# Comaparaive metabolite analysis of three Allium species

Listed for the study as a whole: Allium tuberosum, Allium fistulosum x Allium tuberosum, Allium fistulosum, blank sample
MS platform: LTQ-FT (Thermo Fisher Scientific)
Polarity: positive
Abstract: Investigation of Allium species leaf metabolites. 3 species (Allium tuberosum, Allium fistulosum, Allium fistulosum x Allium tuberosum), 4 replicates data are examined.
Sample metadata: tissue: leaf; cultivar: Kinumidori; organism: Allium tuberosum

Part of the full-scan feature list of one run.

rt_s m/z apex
1074 376.042 3.0e4
1074 810.450 1.9e4
1075 720.307 5.4e4
1075 483.116 4.0e4
1075 540.947 3.8e4
1075 195.088 2.7e4
1075 1146.754 1.5e4
1077 224.012 4.1e4
1079 644.237 4.8e4
1081 142.097 4.0e4
1081 609.300 2.9e4
1081 810.934 2.6e4
1081 419.191 1.9e4
1085 235.182 2.3e4
1088 304.139 5.7e4
1088 1119.726 3.1e4
1088 610.294 2.3e4
1088 470.115 1.4e4
1092 142.097 4.5e4
1092 810.879 2.0e4
1092 463.131 1.9e4
1094 540.613 4.0e4
1094 236.184 3.3e4
1094 741.911 3.0e4
1094 224.186 2.0e4
1094 386.015 1.9e4
1095 741.310 4.9e4
1095 741.510 4.8e4
1095 344.134 1.6e4
1095 501.118 1.5e4
1097 249.206 3.9e4
1103 504.219 1.0e5
1105 142.098 4.5e4
1105 386.051 3.3e4
1105 810.882 2.0e4
1105 281.159 1.7e4
1106 420.186 3.3e4
1106 367.160 2.7e4
1108 403.160 2.6e4
1110 198.185 2.4e4
